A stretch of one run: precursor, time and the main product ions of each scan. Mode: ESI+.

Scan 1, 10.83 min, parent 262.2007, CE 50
262.2018 [20],
245.1762 [51],
130.1058 [25],
129.1021 [33],
86.0964 [22],
86.0876 [140],
86.0815 [28],
85.0840 [499],
84.0807 [999],
67.0542 [22],
56.0495 [38]

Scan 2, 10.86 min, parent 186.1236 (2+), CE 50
274.1873 [105],
228.4053 [41],
175.1190 [139],
158.0923 [31],
142.0975 [26],
116.0705 [44],
72.0807 [177],
71.0685 [20],
70.0650 [999],
60.0555 [55],
55.0542 [22]

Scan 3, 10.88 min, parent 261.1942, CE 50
244.1730 [38],
148.1167 [22],
147.1127 [24],
130.1054 [36],
129.1020 [41],
86.0963 [28],
85.0839 [604],
84.0807 [999],
56.0494 [40]

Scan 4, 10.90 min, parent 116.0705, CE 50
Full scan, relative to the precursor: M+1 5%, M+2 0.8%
116.0705 [200],
70.0650 [999]

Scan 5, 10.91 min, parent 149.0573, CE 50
131.0533 [135],
103.0585 [186],
102.0550 [45],
86.0319 [29],
85.0475 [999],
84.0443 [284],
57.0527 [61],
56.0495 [47],
42.0418 [24]

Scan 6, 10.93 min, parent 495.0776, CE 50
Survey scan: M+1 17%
483.0226 [436],
350.7050 [316],
258.0292 [988],
240.9147 [317],
240.0204 [891],
194.0139 [413],
185.8945 [343],
148.0609 [412],
136.0857 [357],
130.0498 [600],
128.9871 [509],
102.0547 [461],
84.0443 [999],
70.0650 [611]

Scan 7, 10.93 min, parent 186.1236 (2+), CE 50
372.7311 [35],
344.0219 [32],
274.1874 [101],
228.4281 [151],
228.3978 [46],
175.1192 [116],
158.0925 [61],
116.0703 [45],
72.0807 [181],
70.0650 [999],
64.0743 [33],
60.0555 [55]

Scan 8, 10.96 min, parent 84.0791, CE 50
84.0806 [69],
56.0494 [999],
41.0385 [288]

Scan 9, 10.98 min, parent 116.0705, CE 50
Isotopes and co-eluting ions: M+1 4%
116.0706 [189],
70.0651 [999]

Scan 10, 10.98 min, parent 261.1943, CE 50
244.1732 [46],
148.1168 [25],
147.1129 [37],
130.1057 [34],
129.1022 [40],
86.0963 [27],
85.0840 [579],
84.0807 [999],
56.0495 [42]

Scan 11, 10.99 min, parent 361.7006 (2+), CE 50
625.3387 [189],
618.0099 [124],
554.3055 [214],
428.8746 [135],
281.6791 [159],
228.4173 [721],
221.1161 [128],
187.1443 [432],
161.1587 [137],
154.1121 [127],
147.1130 [309],
141.1024 [317],
130.0862 [301],
129.1022 [810],
127.0875 [201],
101.0710 [165],
86.0964 [304],
84.0808 [999]

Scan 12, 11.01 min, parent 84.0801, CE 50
84.0807 [280],
56.0494 [999],
41.0385 [263]

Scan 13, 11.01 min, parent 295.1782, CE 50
278.1588 [28],
147.1132 [25],
130.1055 [24],
129.1022 [40],
121.0842 [22],
120.0807 [25],
85.0840 [468],
84.0807 [999],
56.0495 [36]

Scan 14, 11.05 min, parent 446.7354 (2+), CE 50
722.3878 [200],
625.3382 [373],
554.3049 [529],
244.1656 [841],
228.4304 [999],
228.3981 [501],
226.1556 [162],
171.0774 [161],
169.0978 [158],
155.0817 [209],
147.1132 [330],
143.0818 [350],
141.1024 [319],
130.0859 [255],
130.0683 [190],
129.1019 [419],
127.0867 [539],
104.0529 [166]

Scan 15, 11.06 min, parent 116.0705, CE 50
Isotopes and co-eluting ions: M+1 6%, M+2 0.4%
116.0705 [218],
70.0650 [999]

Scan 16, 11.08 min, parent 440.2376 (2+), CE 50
725.3983 [224],
612.3099 [243],
319.8752 [89],
228.4391 [214],
228.4079 [999],
171.0763 [164],
156.0768 [294],
155.0819 [344],
152.9860 [79],
143.0819 [156],
133.9466 [85],
127.0861 [727],
110.0716 [280],
104.9886 [79]

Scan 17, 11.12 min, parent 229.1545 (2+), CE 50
229.1552 [35],
70.0650 [999]

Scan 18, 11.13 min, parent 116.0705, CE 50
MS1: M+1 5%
116.0705 [222],
70.0651 [999]

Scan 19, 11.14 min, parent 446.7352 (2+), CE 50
779.4096 [201],
722.3946 [175],
625.3434 [574],
554.3043 [662],
255.1451 [171],
244.1657 [999],
226.1556 [200],
226.1192 [172],
171.0761 [332],
155.0818 [280],
147.1126 [449],
143.0814 [452],
141.1024 [394],
130.0865 [313],
130.0688 [204],
129.1024 [485],
127.0866 [612],
104.0531 [253]

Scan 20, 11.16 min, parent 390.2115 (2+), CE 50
625.3431 [119],
583.1397 [114],
554.3045 [150],
497.2908 [117],
321.7300 [80],
277.1723 [92],
255.1458 [122],
228.4101 [999],
207.7929 [93],
197.7492 [81],
155.0821 [333],
148.7465 [103],
141.1034 [115],
130.1057 [94],
129.1027 [233],
127.0863 [644],
85.0845 [192],
84.0807 [620]

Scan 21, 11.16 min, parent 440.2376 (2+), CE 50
806.6996 [126],
725.3936 [211],
228.4180 [999],
169.1315 [140],
156.0769 [546],
155.0823 [150],
135.3196 [115],
127.0867 [468],
110.0715 [410]

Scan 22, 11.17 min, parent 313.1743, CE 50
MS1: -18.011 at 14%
228.4282 [312],
228.3777 [94],
196.4849 [81],
121.1028 [87],
111.3421 [89],
107.6332 [84],
86.0965 [159],
70.0650 [999],
50.1708 [86]

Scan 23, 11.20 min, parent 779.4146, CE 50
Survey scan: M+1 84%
779.4148 [999],
762.3839 [154],
440.9835 [130],
127.0864 [348]

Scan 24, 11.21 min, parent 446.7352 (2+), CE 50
779.4128 [278],
722.3878 [258],
625.3457 [624],
554.3062 [740],
497.2860 [371],
361.6995 [218],
255.1460 [220],
244.1644 [708],
228.4296 [224],
175.0924 [188],
171.0763 [479],
169.0979 [206],
155.0820 [487],
147.1123 [411],
143.0819 [396],
141.1025 [524],
129.1027 [512],
127.0865 [999]

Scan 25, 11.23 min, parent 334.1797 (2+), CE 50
554.3073 [188],
400.2296 [183],
340.6262 [95],
249.1450 [93],
231.7438 [92],
228.4169 [776],
222.6549 [80],
143.0816 [152],
127.0869 [156],
124.9304 [85],
89.0703 [101],
86.0602 [999],
72.7981 [92]

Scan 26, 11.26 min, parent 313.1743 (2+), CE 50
400.2320 [144],
329.1957 [63],
255.1446 [32],
249.1466 [30],
241.6346 [21],
228.4176 [236],
191.2015 [22],
175.1182 [28],
155.0971 [24],
155.0814 [49],
141.1019 [31],
129.0663 [27],
127.0865 [76],
119.7579 [22],
116.0708 [35],
101.0710 [28],
86.0966 [34],
70.0650 [999]

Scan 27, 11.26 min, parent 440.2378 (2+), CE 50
725.3884 [93],
228.4172 [999],
228.3914 [80],
171.0766 [73],
160.7661 [47],
146.0159 [43],
127.0872 [183]

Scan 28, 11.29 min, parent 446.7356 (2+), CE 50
887.4045 [194],
625.3438 [464],
554.3068 [698],
497.2799 [309],
425.1460 [195],
243.0830 [176],
228.4108 [448],
171.0765 [321],
155.0818 [237],
143.0819 [434],
141.1029 [470],
129.1029 [300],
127.0864 [999],
105.8950 [192],
103.8786 [206],
94.3273 [202]

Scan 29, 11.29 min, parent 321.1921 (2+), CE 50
263.1404 [54],
251.1522 [57],
228.4230 [999],
155.2973 [44],
111.3763 [40],
110.0712 [461],
84.0806 [617],
71.0690 [47],
70.0651 [811],
68.9685 [45]

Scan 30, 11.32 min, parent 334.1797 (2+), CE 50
554.3088 [118],
497.2797 [87],
400.2308 [222],
329.1933 [71],
312.1668 [42],
255.1451 [81],
249.1448 [67],
228.4345 [149],
228.4019 [180],
175.1199 [54],
171.0767 [65],
169.0982 [53],
155.0819 [67],
143.0814 [227],
141.1018 [47],
127.0862 [168],
86.0600 [999],
72.0808 [62]

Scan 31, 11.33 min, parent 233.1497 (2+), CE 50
228.4283 [489],
228.3980 [190],
139.8780 [105],
124.4273 [121],
116.0693 [128],
94.7311 [104],
86.0966 [495],
74.0600 [999],
70.0651 [299],
68.3818 [127],
65.5538 [106],
56.0496 [234]

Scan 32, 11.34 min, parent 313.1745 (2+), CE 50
515.0568 [44],
400.2303 [130],
329.1930 [42],
228.4171 [367],
149.4868 [41],
130.5944 [38],
127.0868 [111],
110.0715 [47],
84.0806 [44],
70.0651 [999],
68.3727 [46]

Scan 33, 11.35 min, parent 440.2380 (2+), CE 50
725.3999 [666],
496.2799 [150],
233.2464 [147],
228.4075 [806],
204.3475 [168],
171.0787 [211],
148.6574 [142],
143.0817 [269],
127.0866 [999]

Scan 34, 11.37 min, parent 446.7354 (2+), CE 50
779.4056 [243],
722.3991 [274],
625.3419 [367],
554.3057 [354],
329.1945 [164],
278.3208 [148],
269.1604 [200],
228.4379 [376],
228.4060 [999],
225.6824 [145],
171.0776 [140],
169.0977 [210],
155.0816 [266],
143.0827 [202],
141.1030 [384],
129.1021 [292],
127.0869 [455],
103.7919 [128]

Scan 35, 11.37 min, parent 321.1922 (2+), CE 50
524.5032 [73],
286.4712 [62],
263.1413 [80],
228.4378 [221],
228.4058 [516],
201.4982 [57],
166.0610 [93],
135.9534 [70],
120.0811 [166],
110.0714 [618],
93.6176 [68],
84.0807 [958],
70.0650 [999]

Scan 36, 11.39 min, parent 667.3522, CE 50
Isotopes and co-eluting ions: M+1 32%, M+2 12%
667.3516 [999],
650.3206 [223],
277.2846 [147],
257.8098 [161],
255.7837 [140],
171.0770 [231],
155.0824 [209],
143.0818 [221],
127.0868 [500],
86.0602 [481]

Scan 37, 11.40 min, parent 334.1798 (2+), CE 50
511.3952 [122],
228.4317 [204],
228.4025 [223],
198.6107 [107],
155.0811 [151],
153.4550 [99],
127.0861 [194],
91.0541 [152],
86.0600 [999],
72.0807 [330]

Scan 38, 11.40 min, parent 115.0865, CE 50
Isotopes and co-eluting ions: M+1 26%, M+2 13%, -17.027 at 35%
115.0866 [70],
97.0758 [31],
79.9803 [30],
70.0651 [999]

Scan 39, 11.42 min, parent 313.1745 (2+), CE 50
469.3432 [253],
398.3935 [214],
245.2734 [244],
228.4133 [995],
156.0767 [489],
110.0714 [693],
70.0650 [999],
66.1924 [200]

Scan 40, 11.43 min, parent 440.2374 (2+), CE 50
725.3912 [456],
572.5524 [140],
412.2396 [168],
391.9102 [147],
278.0198 [130],
228.4170 [999],
171.0755 [214],
156.4734 [137],
155.0818 [228],
127.0864 [939],
116.0712 [123],
98.3683 [150],
94.9507 [136],
94.8045 [133]

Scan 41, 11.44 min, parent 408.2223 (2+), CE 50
485.9698 [130],
427.2755 [237],
344.5680 [137],
327.4718 [143],
228.4380 [324],
228.4062 [999],
148.6864 [117],
135.3497 [114],
88.3474 [134],
86.0598 [644]

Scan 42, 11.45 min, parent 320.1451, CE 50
320.1472 [999],
198.0619 [284],
126.8386 [360],
102.0554 [344],
84.0807 [424],
84.0441 [330],
74.0600 [739],
70.0652 [707]

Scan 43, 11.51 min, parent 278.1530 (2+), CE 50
546.9233 [76],
382.7238 [73],
337.2697 [93],
228.4173 [999],
204.3883 [71],
173.2887 [75],
167.6331 [77],
147.1135 [274],
130.0863 [401],
129.1022 [280],
108.1000 [76],
104.0528 [345],
84.0807 [895],
70.0652 [105],
67.6005 [84],
61.0107 [272]

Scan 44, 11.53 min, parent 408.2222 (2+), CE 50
609.8216 [221],
321.0005 [205],
264.0420 [175],
228.4283 [999],
228.3977 [292],
184.1974 [186],
113.2835 [195],
86.0601 [276]

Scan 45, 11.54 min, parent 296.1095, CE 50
228.4560 [30],
228.4072 [95],
158.4841 [33],
158.4665 [29],
129.1018 [49],
103.7529 [32],
94.5733 [33],
84.0807 [999],
78.1567 [30],
56.0495 [34]

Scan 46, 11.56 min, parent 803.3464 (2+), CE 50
1142.5026 [57],
1054.3572 [51],
874.1512 [57],
728.6117 [57],
481.2462 [51],
262.8966 [51],
228.4120 [999],
165.1025 [81]

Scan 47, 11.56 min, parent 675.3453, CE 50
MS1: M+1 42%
180.1503 [278],
129.1024 [745],
127.0862 [344],
120.0809 [999],
86.0602 [753],
84.0809 [455]

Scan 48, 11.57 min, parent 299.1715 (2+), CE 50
441.8556 [227],
228.4261 [792],
135.0822 [224],
84.0812 [579],
70.0652 [999]

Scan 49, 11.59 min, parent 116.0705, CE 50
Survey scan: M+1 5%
116.0705 [200],
70.0650 [999]

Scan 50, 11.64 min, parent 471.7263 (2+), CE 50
664.0910 [275],
658.7236 [280],
641.7667 [302],
444.9116 [331],
428.7244 [270],
363.6301 [353],
301.1881 [434],
244.1675 [466],
228.4376 [450],
228.3994 [999],
211.1559 [460],
138.0452 [263],
129.1021 [389],
127.0863 [544],
110.0710 [309],
106.4183 [266]

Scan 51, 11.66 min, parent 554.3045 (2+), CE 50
554.3067 [999],
290.8603 [122],
278.2982 [104],
255.1478 [121],
228.4075 [668],
208.8447 [104],
155.0814 [202],
127.0859 [557],
119.5722 [129]

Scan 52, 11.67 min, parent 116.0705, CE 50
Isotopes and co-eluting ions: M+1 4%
116.0705 [195],
70.0650 [999]

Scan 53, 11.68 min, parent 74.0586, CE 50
74.0600 [999],
69.3003 [52],
63.2628 [52],
57.0334 [542],
56.1299 [62],
56.0494 [884],
49.3624 [62]

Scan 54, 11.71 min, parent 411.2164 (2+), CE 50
667.3555 [805],
228.4313 [999],
228.3992 [634],
222.5274 [142],
200.3245 [163],
171.6944 [174],
171.0773 [231],
155.0814 [404],
143.0815 [220],
127.0866 [954],
111.6666 [153],
86.0602 [210]

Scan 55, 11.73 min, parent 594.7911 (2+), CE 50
274.9900 [140],
240.9300 [156],
228.4164 [999],
200.2033 [129],
154.1723 [138],
142.1603 [147]

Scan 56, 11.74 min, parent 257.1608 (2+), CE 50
288.2043 [122],
237.9464 [67],
228.4368 [374],
228.4047 [717],
213.0807 [63],
209.0918 [81],
175.1191 [136],
139.0869 [199],
129.1026 [230],
127.0749 [72],
112.0867 [87],
98.0965 [749],
98.0600 [358],
96.0803 [86],
86.0964 [241],
84.0807 [999],
70.0650 [963],
60.0556 [89]

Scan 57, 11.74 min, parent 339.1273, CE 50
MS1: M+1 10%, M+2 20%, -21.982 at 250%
339.1263 [999],
228.4492 [283],
228.4376 [297],
228.4014 [381],
168.4030 [174],
102.2670 [178],
90.6056 [167],
72.4151 [171],
52.5553 [162]

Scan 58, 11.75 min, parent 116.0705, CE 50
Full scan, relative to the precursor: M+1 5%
116.0705 [223],
70.0650 [999]

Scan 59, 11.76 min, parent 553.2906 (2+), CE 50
821.4205 [269],
764.4061 [146],
472.4869 [146],
263.3063 [123],
228.4291 [999],
228.3968 [370],
222.9416 [148],
171.0771 [171],
140.0819 [156],
129.1025 [414]

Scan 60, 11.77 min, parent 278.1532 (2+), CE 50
228.4286 [139],
228.3967 [45],
147.1130 [23],
129.1021 [58],
101.1075 [25],
84.0806 [999],
70.0651 [32]

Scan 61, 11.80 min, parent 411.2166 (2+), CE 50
668.3622 [76],
667.3501 [639],
628.6273 [65],
554.3068 [85],
497.2834 [106],
463.7815 [62],
411.2227 [115],
355.9826 [59],
329.1932 [63],
228.4260 [725],
228.3953 [119],
171.0762 [236],
155.0822 [177],
143.0817 [73],
141.1023 [66],
127.0864 [999],
86.0603 [258]

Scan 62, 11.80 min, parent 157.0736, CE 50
111.0750 [999],
110.0712 [259],
96.0637 [85],
95.0603 [26],
94.0480 [89],
93.0445 [23],
84.0635 [129],
83.0609 [79],
83.0557 [22],
82.0527 [24]

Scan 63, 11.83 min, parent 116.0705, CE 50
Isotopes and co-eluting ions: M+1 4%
116.0705 [207],
70.0650 [999]

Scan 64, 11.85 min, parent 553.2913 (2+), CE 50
467.4228 [110],
386.3145 [110],
324.2538 [118],
228.4348 [775],
228.4022 [999]

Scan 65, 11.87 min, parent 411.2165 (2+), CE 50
781.5450 [50],
668.3459 [81],
667.3515 [657],
554.3046 [102],
497.2831 [70],
411.2203 [178],
339.1732 [46],
312.1691 [46],
255.1458 [95],
228.4077 [236],
171.0766 [185],
170.0430 [56],
158.0920 [46],
155.0814 [236],
143.0817 [143],
141.1014 [54],
127.0865 [999],
86.0599 [239]

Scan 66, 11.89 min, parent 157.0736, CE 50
111.0751 [999],
110.0713 [247],
96.0637 [85],
95.0607 [23],
94.0480 [96],
93.0444 [31],
84.0635 [121],
83.0609 [74],
83.0557 [21],
82.0530 [26]

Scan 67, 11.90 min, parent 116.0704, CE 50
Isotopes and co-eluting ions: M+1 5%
116.0705 [198],
70.0650 [999]

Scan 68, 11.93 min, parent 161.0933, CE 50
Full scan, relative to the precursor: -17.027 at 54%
115.0879 [942],
114.0844 [999],
87.0740 [244],
74.9146 [91]

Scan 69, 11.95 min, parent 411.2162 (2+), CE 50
668.3542 [77],
667.3513 [719],
650.3228 [44],
555.2956 [34],
554.3058 [90],
497.2863 [71],
396.1902 [38],
312.1668 [53],
255.1458 [72],
228.4214 [88],
226.1191 [42],
175.1194 [50],
171.0763 [187],
158.0925 [39],
155.0816 [289],
143.0817 [109],
127.0865 [999],
86.0600 [159]

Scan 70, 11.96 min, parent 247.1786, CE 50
230.1576 [47],
148.1165 [33],
147.1131 [20],
130.1058 [32],
129.1020 [34],
85.0839 [681],
84.0807 [999],
72.0807 [25],
56.0494 [41]

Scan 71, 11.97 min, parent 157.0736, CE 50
111.0751 [999],
110.0712 [231],
96.0638 [85],
95.0605 [27],
94.0480 [88],
93.0451 [26],
84.0640 [119],
84.0575 [27],
83.0608 [81],
83.0558 [20],
82.0528 [22]

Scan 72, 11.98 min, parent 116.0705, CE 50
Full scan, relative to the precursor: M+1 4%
116.0705 [205],
70.0650 [999]

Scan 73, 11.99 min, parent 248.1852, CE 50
248.1870 [30],
231.1592 [41],
129.1022 [28],
86.0876 [129],
86.0812 [26],
85.0839 [484],
84.0807 [999],
72.0807 [23],
56.0496 [37]

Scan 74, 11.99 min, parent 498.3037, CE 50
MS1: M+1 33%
461.9531 [210],
418.8514 [208],
228.4285 [999],
228.3754 [367],
151.7790 [279],
112.7031 [201],
108.4431 [221],
70.0651 [451],
53.5402 [202]

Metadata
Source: Escherichia coli
Mass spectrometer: Thermo Orbitrap Exploris 240
Strain: clinical isolate
Time: 4 h
Material: culture supernatant
Dose: 4x MIC
Dataset: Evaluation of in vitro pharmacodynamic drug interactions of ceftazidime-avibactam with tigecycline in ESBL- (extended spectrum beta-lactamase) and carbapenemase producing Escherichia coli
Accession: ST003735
